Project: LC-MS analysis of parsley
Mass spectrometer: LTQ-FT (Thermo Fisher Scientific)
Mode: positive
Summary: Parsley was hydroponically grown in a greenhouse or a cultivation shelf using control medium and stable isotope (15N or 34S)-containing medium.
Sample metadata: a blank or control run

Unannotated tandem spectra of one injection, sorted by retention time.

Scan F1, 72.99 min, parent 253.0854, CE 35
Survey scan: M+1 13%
[128.9248,8.7], [130.0369,15.0], [131.0297,6.7],
[150.9773,64.1], [151.9545,100.0], [153.0258,76.5],
[167.1569,4.0], [168.9867,3.0], [169.9775,3.3],
[181.0884,3.0], [184.1342,4.5], [185.0263,4.0],
[186.0520,6.7], [197.0739,3.7], [198.1971,6.2],
[199.2020,3.2], [213.0133,3.3], [226.1782,9.0],
[227.0770,15.6], [237.1599,9.3], [239.2339,23.0],
[240.1625,16.1]

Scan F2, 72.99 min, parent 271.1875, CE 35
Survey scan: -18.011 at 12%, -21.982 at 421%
[77.0120,3.5], [82.9200,2.1], [83.9780,3.0],
[96.9558,8.4], [118.9632,3.2], [122.9710,2.1],
[133.0838,2.4], [147.0533,5.1], [157.0741,8.7],
[184.9875,3.0], [196.9666,6.4], [210.0709,3.2],
[221.1056,10.6], [225.0980,11.7], [228.1632,2.1],
[229.1366,6.4], [229.9966,6.8], [235.2280,11.3],
[243.1134,4.1], [252.2225,16.3], [253.1778,100.0],
[269.1872,3.9]

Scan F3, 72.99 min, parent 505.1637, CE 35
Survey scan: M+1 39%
[253.1350,84.4], [254.1190,62.8], [255.0697,65.1],
[291.0813,17.4], [321.1166,22.7], [325.3715,18.1],
[369.1003,18.8], [377.1217,20.7], [389.2950,18.1],
[403.4071,24.2], [407.1137,21.3], [419.3809,67.6],
[420.3587,20.4], [423.1792,17.4], [435.3482,28.9],
[447.3083,100.0], [449.4090,33.2], [463.3293,18.6],
[469.1717,17.8], [471.6740,22.7], [488.5698,32.6],
[489.4061,81.0]

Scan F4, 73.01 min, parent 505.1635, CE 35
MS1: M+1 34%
[193.1219,5.4], [237.1150,7.2], [241.1086,11.9],
[245.1241,9.8], [253.1274,67.2], [254.1838,100.0],
[286.0927,5.9], [371.4220,5.4], [408.1306,10.0],
[422.4259,7.1], [443.2215,13.4], [447.4367,20.3],
[459.1417,6.6], [460.4422,12.8], [465.4175,6.0],
[468.3720,5.8], [471.0022,12.4], [477.5211,9.0],
[487.8324,31.3], [488.6741,32.7], [489.3243,7.1],
[492.9220,15.6]

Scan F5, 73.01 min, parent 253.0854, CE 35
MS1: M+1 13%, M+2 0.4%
[103.8956,2.9], [128.9076,8.4], [129.9875,13.6],
[131.0118,7.0], [150.9493,55.8], [151.9889,100.0],
[152.9639,91.0], [154.1350,4.0], [166.9541,3.2],
[168.1383,4.6], [170.1189,3.4], [171.1578,4.6],
[185.0812,3.4], [186.0120,2.6], [197.2434,4.9],
[198.0651,2.9], [199.0782,5.8], [226.0504,8.6],
[227.0729,20.5], [237.1520,8.3], [239.0162,15.7],
[240.0554,27.4]

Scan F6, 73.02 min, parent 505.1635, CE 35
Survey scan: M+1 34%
[236.9284,12.7], [250.9782,10.9], [253.0970,50.0],
[254.1431,100.0], [255.1821,98.0], [257.2246,10.4],
[267.2701,21.1], [309.1134,12.4], [359.1865,22.1],
[365.3612,11.1], [377.0971,15.9], [401.3066,30.3],
[418.3116,13.8], [419.4138,16.2], [433.0377,9.8],
[447.3898,16.8], [448.1716,10.0], [449.3935,24.9],
[461.2957,36.2], [479.5617,9.8], [489.3899,84.1],
[490.0152,13.3]

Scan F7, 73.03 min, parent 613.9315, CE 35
[211.2297,23.1], [250.9419,24.8], [254.2127,21.4],
[281.0635,33.3], [294.9067,30.8], [358.9056,28.6],
[361.1595,48.4], [362.1258,29.2], [385.2067,26.6],
[397.0980,33.8], [405.2067,29.6], [425.3099,28.9],
[434.3730,29.1], [457.7116,21.7], [473.0458,31.1],
[483.1382,44.7], [511.4553,25.1], [525.4346,50.2],
[553.5165,55.0], [567.8903,26.2], [595.3334,100.0],
[597.3954,49.7]

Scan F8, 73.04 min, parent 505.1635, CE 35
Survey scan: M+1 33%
[239.2203,11.8], [253.1663,96.5], [254.0507,100.0],
[255.2207,44.1], [307.0833,9.0], [319.0500,10.9],
[335.1633,23.4], [337.3784,11.7], [348.2447,8.9],
[349.2304,12.7], [407.1557,13.2], [419.3478,49.0],
[435.4939,9.5], [446.2684,13.8], [447.1932,34.1],
[447.8904,9.9], [449.1066,30.7], [450.1632,16.4],
[461.0833,11.5], [463.4146,10.0], [471.4347,21.3],
[489.1566,76.0]

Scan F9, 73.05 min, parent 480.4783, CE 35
[183.0750,11.0], [308.2265,16.9], [320.2611,12.9],
[339.1579,11.4], [348.3041,11.1], [380.1472,11.4],
[381.3722,15.6], [393.2677,23.2], [396.8717,18.1],
[408.2676,18.1], [419.2690,13.3], [420.4201,18.8],
[422.1712,19.8], [423.4722,28.0], [424.4996,18.4],
[434.4370,44.7], [436.0522,15.6], [439.3145,31.0],
[443.7966,11.6], [461.0404,10.2], [462.2921,100.0],
[463.4702,33.6]

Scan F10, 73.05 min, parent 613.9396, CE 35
[293.0731,35.0], [308.9315,33.9], [311.3553,28.6],
[339.2603,48.6], [343.2291,30.2], [362.0598,28.1],
[369.3417,25.8], [381.3993,26.8], [403.2531,27.8],
[423.3930,26.6], [425.4224,26.3], [433.7330,23.8],
[441.4924,37.3], [483.4285,61.4], [525.1347,33.9],
[535.3296,40.0], [553.2444,100.0], [554.7134,37.3],
[567.2211,28.6], [569.1260,24.4], [594.9942,43.3],
[596.0560,62.2]

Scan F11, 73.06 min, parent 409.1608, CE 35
[178.9059,3.1], [237.0969,5.3], [251.1465,3.2],
[281.1649,3.9], [289.1357,64.6], [293.1471,4.8],
[295.2072,3.0], [307.3195,2.9], [309.2745,4.5],
[323.3369,5.3], [332.3204,5.9], [333.3503,3.3],
[335.2846,3.8], [347.2342,6.8], [349.2300,18.3],
[351.2249,11.1], [363.1906,6.7], [367.4474,6.8],
[372.4575,5.8], [379.3176,5.6], [390.3404,100.0],
[391.3942,78.4]

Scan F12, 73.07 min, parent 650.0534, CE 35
[307.9606,2.5], [352.1003,13.8], [398.0599,100.0],
[524.1663,38.7], [598.5811,3.6], [604.0183,14.4],
[621.7931,3.3], [631.6829,4.4]

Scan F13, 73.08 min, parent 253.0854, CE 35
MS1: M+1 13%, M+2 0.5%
[102.9648,2.8], [128.9003,8.5], [150.9609,100.0],
[152.0146,3.3], [153.9949,2.2], [185.0833,2.9],
[197.0798,7.9], [225.1609,3.4], [238.0136,14.0]

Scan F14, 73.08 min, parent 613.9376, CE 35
[265.0997,33.2], [295.1503,35.9], [307.3057,20.2],
[309.2257,35.1], [311.0088,31.2], [314.8785,26.7],
[339.1610,22.5], [343.8279,100.0], [362.1694,49.6],
[365.4018,36.5], [368.3458,30.0], [397.4681,33.0],
[409.3246,20.0], [423.1031,40.5], [483.2185,19.9],
[511.3345,21.0], [512.5159,36.4], [525.5406,34.0],
[553.4247,24.9], [567.9615,49.7], [595.5216,67.2],
[599.4214,31.0]

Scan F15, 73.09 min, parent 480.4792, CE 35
[229.1063,17.9], [238.1749,19.3], [253.1193,28.4],
[275.2876,19.0], [281.1795,31.9], [324.2064,15.3],
[336.0623,28.3], [349.2430,23.5], [366.3840,17.9],
[367.3213,21.0], [390.8315,31.1], [393.3033,18.0],
[420.2823,31.2], [421.8898,33.2], [423.4973,22.3],
[435.4287,39.6], [437.1335,44.4], [439.2801,28.9],
[444.4098,44.2], [462.2329,87.6], [463.2604,100.0],
[466.0576,26.0]

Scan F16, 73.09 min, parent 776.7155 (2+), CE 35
[281.1511,88.1], [365.5428,35.0], [407.2457,47.5],
[478.9365,23.1], [497.2322,24.6], [506.9070,100.0],
[519.2556,34.6], [523.6999,87.3], [543.3159,26.2],
[545.3912,32.9], [550.2194,78.0], [572.4697,31.0],
[577.6438,37.3], [589.5351,35.0], [649.9460,39.7],
[678.2377,47.3], [714.4309,31.8], [721.8554,23.0],
[735.8270,25.8], [740.3901,32.5], [758.2495,53.3],
[759.6310,68.8]

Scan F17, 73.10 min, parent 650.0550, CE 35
[308.0507,5.8], [325.6898,2.4], [352.1246,9.7],
[397.9811,100.0], [524.0649,35.7], [603.8582,16.1]

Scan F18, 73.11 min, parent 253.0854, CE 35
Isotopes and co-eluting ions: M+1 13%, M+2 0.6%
[103.0121,3.0], [129.0138,7.5], [150.9495,100.0],
[151.9111,10.4], [165.8962,3.0], [167.0302,3.1],
[168.8909,2.2], [171.1838,2.6], [178.9304,2.5],
[185.0939,2.3], [197.0536,7.8], [210.0850,2.7],
[225.1330,7.2], [238.0666,13.3], [239.1332,3.6]

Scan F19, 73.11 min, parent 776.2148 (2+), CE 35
[253.0589,33.7], [285.5831,23.8], [357.3464,16.6],
[419.1829,18.2], [477.0813,50.0], [487.2720,27.7],
[523.7772,43.3], [552.3568,12.4], [555.1578,27.9],
[569.3942,34.0], [629.4569,11.6], [644.4428,11.3],
[649.4643,56.5], [672.2272,15.6], [676.2354,20.6],
[688.9591,28.3], [713.4302,26.0], [730.3200,24.9],
[731.4707,15.2], [740.8381,14.1], [757.7124,33.5],
[957.2297,100.0]

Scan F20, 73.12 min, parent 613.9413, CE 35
[253.0675,33.2], [311.2242,22.4], [351.1368,23.7],
[353.1572,33.2], [354.1643,20.4], [360.9135,58.9],
[362.1923,16.1], [424.9058,35.2], [437.2565,16.4],
[439.3952,27.1], [478.9891,24.0], [483.7396,19.6],
[523.6366,37.7], [553.4221,29.9], [567.3340,27.6],
[568.1874,27.0], [569.4595,22.6], [586.0410,26.6],
[595.1913,100.0], [595.9028,36.4], [596.6463,24.5],
[598.3705,17.3]

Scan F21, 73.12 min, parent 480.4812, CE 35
[204.1506,13.9], [207.1404,10.7], [237.1846,10.7],
[240.2082,12.2], [253.0970,16.4], [280.9502,23.6],
[321.2404,16.4], [378.0006,10.1], [380.4284,12.4],
[391.3144,18.7], [392.6831,12.2], [406.6967,14.1],
[409.3961,10.1], [420.3069,27.3], [421.7170,12.8],
[423.4561,45.1], [439.2251,18.5], [450.4795,15.5],
[452.0733,13.3], [453.3093,9.4], [462.3353,100.0],
[463.2058,63.5]

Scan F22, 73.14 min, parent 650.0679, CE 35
[308.1206,3.9], [325.8860,2.7], [351.9813,11.6],
[398.0591,100.0], [524.0681,31.5], [603.9814,18.0],
[621.8713,2.5]

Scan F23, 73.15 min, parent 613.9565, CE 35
[253.1719,25.3], [269.2476,16.7], [295.1630,15.6],
[337.3651,16.2], [351.2875,30.9], [361.2740,33.3],
[362.0885,23.9], [379.6533,20.0], [410.0343,15.9],
[425.0563,16.9], [453.2392,18.1], [465.1198,17.1],
[482.5319,18.8], [487.8400,44.8], [513.1489,33.1],
[525.4297,33.4], [553.5093,19.8], [567.4470,31.8],
[568.1143,84.0], [590.4339,15.2], [595.4407,100.0],
[596.1121,56.8]

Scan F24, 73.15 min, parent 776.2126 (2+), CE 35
[412.4207,15.0], [436.4409,17.6], [440.4977,19.8],
[478.0905,18.7], [479.7376,39.0], [482.2289,20.9],
[506.0672,15.6], [506.9730,45.7], [515.5192,29.7],
[524.3264,100.0], [596.9090,15.2], [600.3041,23.2],
[628.2124,15.9], [634.9637,19.4], [651.3004,61.4],
[705.8630,15.6], [718.7322,16.0], [730.8300,18.4],
[740.0266,62.1], [740.8316,23.1], [744.7086,30.3],
[758.2661,67.0]

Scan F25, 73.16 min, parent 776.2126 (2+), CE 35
[297.4608,13.3], [307.9406,48.6], [396.8421,13.4],
[421.3026,13.0], [502.1707,20.4], [504.2858,14.9],
[523.5627,57.0], [524.3533,31.2], [530.3815,14.9],
[628.3091,29.0], [633.6657,13.7], [649.5324,43.4],
[650.1388,11.8], [678.2466,12.9], [702.4523,18.3],
[729.5658,16.5], [731.6807,19.2], [732.9996,27.7],
[739.9824,93.4], [757.8800,100.0], [758.7123,23.8],
[779.7921,17.5]

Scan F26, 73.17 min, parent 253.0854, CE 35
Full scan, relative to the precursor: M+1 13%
[128.9255,9.5], [150.9712,100.0], [151.9254,6.0],
[167.0381,3.5], [169.1131,2.5], [197.1482,4.8],
[225.1492,6.6], [238.0836,12.6]

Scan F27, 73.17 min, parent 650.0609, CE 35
[308.0531,4.5], [352.0193,14.9], [398.0027,100.0],
[524.1614,38.5], [604.0263,18.6], [622.0164,3.3]

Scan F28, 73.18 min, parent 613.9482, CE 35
[237.2804,21.8], [252.9387,44.8], [343.1405,22.6],
[353.1566,22.9], [362.2220,41.8], [369.0946,26.0],
[397.2891,21.6], [408.8302,32.5], [443.2889,21.7],
[463.2244,24.4], [499.4008,29.2], [512.0196,20.8],
[524.3156,25.7], [525.4133,60.7], [553.4205,58.3],
[554.2518,32.3], [567.8039,64.4], [572.3526,28.8],
[582.6860,25.7], [595.0573,70.1], [596.2036,100.0],
[599.0079,35.9]

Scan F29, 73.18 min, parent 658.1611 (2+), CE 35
[283.4799,13.7], [355.0479,15.9], [370.5541,9.9],
[393.1986,11.3], [395.2986,9.6], [404.9976,24.2],
[405.9608,21.7], [411.4658,7.9], [427.6187,10.7],
[439.3894,8.9], [511.3153,6.7], [531.5493,100.0],
[559.1002,9.6], [571.2435,8.1], [580.5176,8.1],
[585.5051,7.0], [597.1166,18.2], [613.3876,8.8],
[639.4471,10.9], [640.4103,17.8], [641.1862,6.9],
[1063.2229,8.0]

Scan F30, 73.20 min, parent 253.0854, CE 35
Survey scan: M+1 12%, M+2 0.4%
[129.0910,12.4], [151.0277,100.0], [151.9568,2.3],
[167.0136,2.8], [171.1157,3.0], [185.1985,6.1],
[197.0752,4.9], [225.0326,10.3], [238.0550,18.8],
[239.0727,4.0], [250.9922,2.2]

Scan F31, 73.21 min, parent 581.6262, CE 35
[208.9930,12.2], [253.0843,100.0], [269.1678,16.4],
[319.1987,8.6], [329.1457,24.3], [349.2530,21.0],
[353.4299,17.2], [404.7113,11.7], [409.2612,35.3],
[441.3174,16.9], [451.2840,17.8], [453.4333,9.9],
[454.8141,10.2], [456.4351,10.7], [487.8092,8.5],
[493.3892,15.5], [507.1458,14.3], [521.2712,43.4],
[534.5679,12.9], [545.4168,20.8], [563.2409,25.4],
[564.2845,34.2]

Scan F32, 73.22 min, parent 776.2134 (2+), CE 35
[357.3091,26.2], [366.1430,31.8], [381.0536,31.2],
[436.5190,24.0], [461.1957,34.2], [506.9625,58.6],
[519.4789,25.8], [524.0483,57.4], [525.1351,86.5],
[570.2351,44.4], [581.0002,37.5], [603.1384,30.3],
[650.1477,51.9], [665.4029,39.0], [690.6643,27.1],
[716.4265,33.6], [719.8095,24.3], [722.1315,23.4],
[740.1983,39.7], [753.9500,38.7], [758.8845,100.0],
[759.5558,28.3]

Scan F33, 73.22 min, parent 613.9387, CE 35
[181.1023,17.7], [239.0508,19.3], [253.1358,39.7],
[277.0577,16.2], [279.2235,22.0], [312.7313,20.0],
[332.9778,23.3], [343.9753,54.2], [361.1259,67.8],
[361.9583,81.7], [370.2589,32.1], [409.2004,17.7],
[425.4754,20.9], [443.2990,30.2], [453.2852,22.5],
[465.2797,24.0], [540.6989,20.7], [553.3817,77.2],
[567.8243,100.0], [585.9327,47.0], [595.4482,58.9],
[596.3531,25.8]

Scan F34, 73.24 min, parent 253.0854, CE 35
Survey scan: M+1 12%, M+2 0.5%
[103.0063,3.3], [129.0312,8.9], [150.9886,100.0],
[152.1148,7.0], [179.0816,4.1], [185.1845,4.3],
[207.0716,2.6], [225.2237,10.3], [238.0271,9.4]

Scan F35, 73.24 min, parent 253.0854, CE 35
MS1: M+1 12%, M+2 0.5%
[102.9015,2.5], [122.8549,2.1], [128.9712,7.5],
[130.0508,5.4], [150.9291,100.0], [152.0115,39.9],
[167.1600,2.8], [179.2221,3.3], [197.1403,5.0],
[198.1689,3.1], [225.2023,4.2], [226.0752,7.4],
[238.1602,18.5], [239.0854,14.2], [251.2066,3.5]

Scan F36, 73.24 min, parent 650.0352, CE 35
[308.2280,3.7], [325.9661,3.2], [352.1436,13.9],
[397.9743,100.0], [524.0170,39.7], [603.9186,16.0]

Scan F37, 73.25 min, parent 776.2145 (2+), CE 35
[284.2552,30.5], [319.4532,15.5], [365.1906,20.7],
[394.2977,15.8], [409.3557,15.0], [434.2625,22.8],
[437.0792,21.9], [504.7802,21.1], [507.3181,19.8],
[522.8836,23.6], [523.7819,35.6], [585.3041,15.6],
[630.1960,22.7], [638.3466,17.2], [639.1061,23.6],
[645.4899,22.9], [676.6839,78.6], [687.5923,15.5],
[719.5931,19.0], [742.3695,20.1], [758.2302,100.0],
[965.0836,54.9]

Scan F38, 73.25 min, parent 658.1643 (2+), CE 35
[252.9704,8.5], [336.4309,5.6], [351.0280,7.4],
[353.6316,6.4], [386.2882,8.2], [395.0331,5.2],
[405.0338,25.6], [406.0934,65.0], [425.3856,5.7],
[439.1027,8.4], [440.4058,5.4], [455.2709,7.6],
[531.5258,100.0], [532.2235,19.4], [563.6827,8.8],
[569.3463,9.1], [622.3642,5.9], [623.7084,6.0],
[625.4077,6.6], [627.3454,6.1], [639.5377,15.0],
[640.5032,23.7]

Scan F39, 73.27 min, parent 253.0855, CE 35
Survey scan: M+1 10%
[130.0338,7.9], [150.9919,100.0], [152.0110,43.7],
[153.0567,2.4], [167.0041,4.1], [167.9714,2.6],
[170.2072,2.9], [180.0830,2.9], [185.1306,3.6],
[186.1388,2.5], [197.0251,5.3], [198.1909,6.9],
[225.0676,5.9], [226.0972,11.2], [238.0878,11.2],
[239.1521,17.2], [240.2170,2.2]

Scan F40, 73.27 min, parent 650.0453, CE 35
[308.0153,5.1], [352.0644,8.9], [398.0765,100.0],
[524.0515,41.0], [603.9971,14.1]

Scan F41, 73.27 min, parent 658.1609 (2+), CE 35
[221.2035,5.5], [252.8440,7.7], [368.4934,7.4],
[378.9819,6.7], [397.1915,5.8], [399.3306,5.9],
[405.0329,49.2], [406.1745,33.3], [422.6598,13.9],
[441.0474,16.1], [453.7961,6.5], [468.2014,8.0],
[486.2781,6.6], [495.3565,5.7], [500.2794,6.9],
[503.4067,8.6], [513.9125,5.7], [531.5732,100.0],
[557.8129,7.7], [611.6329,14.3], [621.7039,9.1],
[660.1517,5.4]

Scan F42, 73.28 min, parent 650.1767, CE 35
[307.9886,3.3], [351.9827,8.1], [397.9427,84.1],
[524.1061,100.0], [604.0084,11.6]

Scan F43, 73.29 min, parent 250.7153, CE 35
[121.0613,5.6], [148.9299,39.3], [167.0485,6.2],
[174.8942,3.6], [186.2258,4.7], [222.1941,25.8],
[223.1911,100.0]

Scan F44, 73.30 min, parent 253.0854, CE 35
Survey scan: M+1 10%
[129.0828,12.4], [129.9362,5.1], [150.9332,100.0],
[152.0826,48.3], [167.0910,2.8], [179.0234,6.8],
[185.1923,3.0], [186.1461,2.1], [195.2036,2.2],
[197.0473,4.0], [198.1628,5.5], [225.1342,7.7],
[226.0845,12.2], [238.1163,14.3], [239.1225,14.9],
[239.9432,2.3]

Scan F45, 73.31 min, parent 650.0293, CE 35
[307.9841,4.9], [351.9745,12.8], [398.0364,100.0],
[524.1575,38.5], [603.9545,17.0], [622.0093,2.6]

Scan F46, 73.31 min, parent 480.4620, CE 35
[253.1266,75.6], [265.2666,28.8], [282.2738,19.5],
[291.9766,19.5], [296.0829,20.0], [302.9076,17.5],
[304.3791,18.7], [309.1619,15.5], [367.1971,17.5],
[390.4569,19.8], [393.3058,33.7], [395.1309,20.7],
[407.4377,35.7], [418.3266,15.6], [419.6934,38.3],
[420.7884,49.2], [422.9576,35.9], [425.1763,21.8],
[436.8863,18.2], [450.3331,37.5], [463.3943,100.0],
[464.5648,18.5]

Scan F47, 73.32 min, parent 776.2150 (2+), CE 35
[341.3244,14.2], [352.8800,15.3], [365.4789,15.8],
[409.4117,18.8], [451.6024,14.7], [460.8798,15.2],
[467.3497,13.1], [473.0395,11.9], [507.0724,100.0],
[516.0889,16.4], [524.7650,91.9], [542.6393,19.3],
[560.2999,36.3], [631.2781,13.7], [641.4063,15.7],
[653.1458,19.8], [690.2946,12.3], [720.4758,14.5],
[736.4017,24.7], [749.6334,11.9], [759.1171,72.2],
[759.8557,12.0]

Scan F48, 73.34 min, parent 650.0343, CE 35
[308.0821,6.7], [352.0465,11.3], [397.9870,100.0],
[524.1514,43.5], [603.9003,16.9], [631.3572,2.1]

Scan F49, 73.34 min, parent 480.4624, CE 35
[140.9085,7.6], [209.0220,10.7], [236.2025,7.2],
[253.1483,12.6], [281.0374,10.0], [307.1593,25.0],
[309.1992,26.0], [377.4076,19.1], [389.9584,8.5],
[391.8812,11.1], [393.2469,10.9], [406.8047,9.9],
[413.9228,8.2], [420.1755,14.2], [422.2059,25.0],
[423.1602,42.4], [444.7030,16.0], [445.4122,13.4],
[462.1927,100.0], [463.2155,37.1], [465.0746,9.9],
[470.7953,17.9]

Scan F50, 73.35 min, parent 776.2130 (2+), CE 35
[269.0378,14.3], [339.0828,19.4], [389.0975,26.9],
[397.2467,24.9], [449.4675,15.9], [461.0613,12.8],
[475.5514,15.9], [487.2333,18.6], [506.9759,100.0],
[524.5698,98.3], [542.2625,13.8], [547.3760,15.5],
[587.6067,19.5], [605.2588,13.7], [695.5334,18.5],
[704.0800,12.8], [725.0576,10.9], [730.4764,37.6],
[731.3102,22.9], [734.4550,19.6], [758.6265,68.6],
[759.3938,22.2]

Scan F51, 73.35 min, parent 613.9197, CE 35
[222.9994,16.7], [252.8652,26.7], [283.2216,15.1],
[293.1814,21.4], [315.1063,26.1], [344.0553,19.4],
[361.2631,50.5], [367.2040,29.1], [381.2679,24.3],
[397.1111,15.7], [423.4279,17.4], [435.2429,22.0],
[465.2217,18.7], [481.4368,34.2], [483.4064,27.2],
[487.1730,20.1], [495.4474,18.0], [553.3740,33.6],
[567.0485,23.6], [568.1832,71.5], [595.2759,100.0],
[596.1530,21.2]

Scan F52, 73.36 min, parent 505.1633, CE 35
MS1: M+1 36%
[253.1760,100.0], [399.1228,2.0], [445.2124,2.7],
[447.1083,2.6], [468.8178,2.2], [487.3606,4.1]

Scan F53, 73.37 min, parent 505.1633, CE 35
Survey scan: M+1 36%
[253.1251,100.0], [254.1643,56.7], [431.2940,2.3],
[487.3562,4.3]

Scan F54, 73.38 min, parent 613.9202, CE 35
[237.0565,16.2], [253.1472,29.3], [314.9515,16.5],
[325.2429,27.7], [343.7552,20.7], [351.3748,15.0],
[361.1649,36.5], [362.0524,35.4], [425.4102,20.0],
[430.1172,12.5], [481.4294,14.5], [515.4258,14.1],
[525.1336,17.6], [554.1616,27.4], [557.4012,14.0],
[567.1537,15.4], [568.0140,26.7], [568.9001,13.2],
[577.9072,17.8], [595.2054,100.0], [596.1127,31.3],
[596.8852,18.6]

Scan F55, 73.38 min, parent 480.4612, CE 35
[236.8907,24.1], [249.0915,20.0], [251.2190,14.6],
[253.0500,76.7], [292.3242,36.4], [293.3040,20.8],
[325.2141,10.9], [336.3483,18.5], [339.3382,45.2],
[350.3122,73.1], [365.2094,29.2], [367.3821,20.8],
[378.2564,15.2], [391.4156,20.8], [393.3517,15.2],
[432.1200,27.0], [433.5165,25.5], [437.2762,23.7],
[448.3083,33.0], [462.6953,100.0], [463.3593,42.1],
[464.1593,31.5]

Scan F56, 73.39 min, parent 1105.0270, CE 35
[447.4368,33.0], [481.1876,40.3], [652.3939,100.0],
[916.2201,56.6]

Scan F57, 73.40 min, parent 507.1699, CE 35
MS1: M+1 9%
[253.1194,83.5], [254.1738,100.0], [255.2053,34.9],
[285.2347,6.1], [309.1692,9.5], [311.2980,9.9],
[335.4135,12.2], [387.3767,10.4], [407.4166,10.0],
[419.1921,10.2], [431.2654,13.3], [433.2251,9.1],
[447.2587,48.5], [448.3219,13.9], [449.3120,28.6],
[459.3941,6.7], [461.1513,10.4], [463.4442,18.5],
[475.5571,7.5], [480.2760,9.4], [488.7378,14.0],
[489.4314,29.5]

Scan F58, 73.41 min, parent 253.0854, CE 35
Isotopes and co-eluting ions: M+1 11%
[123.0657,3.8], [129.0833,7.3], [129.9740,19.0],
[130.9616,7.6], [151.0030,71.1], [152.0457,100.0],
[153.0717,90.3], [167.1843,3.5], [168.1843,5.7],
[169.1562,2.5], [171.0440,2.6], [179.1396,3.1],
[186.1252,2.8], [187.0047,3.4], [197.2270,3.0],
[198.1862,3.9], [199.0508,3.9], [212.1438,4.5],
[227.2636,12.5], [239.0732,14.6], [240.2067,32.2],
[241.0760,2.6]

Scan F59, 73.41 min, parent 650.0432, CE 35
[308.0312,7.9], [352.1240,12.0], [398.0088,100.0],
[524.1443,62.5], [603.8735,14.6], [621.9643,4.2]

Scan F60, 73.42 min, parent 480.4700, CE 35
[233.2969,18.1], [247.2804,41.9], [250.2860,25.0],
[279.1086,45.2], [293.1402,29.2], [325.2758,65.3],
[341.3078,92.0], [351.1099,21.8], [391.2283,21.6],
[393.1859,100.0], [406.1686,73.0], [419.1898,20.1],
[421.4492,53.6], [422.3212,24.6], [433.3357,42.4],
[434.3110,41.2], [444.0152,38.7], [445.3870,67.0],
[451.8283,49.6], [461.4461,21.3], [462.4074,40.4],
[463.2650,55.4]
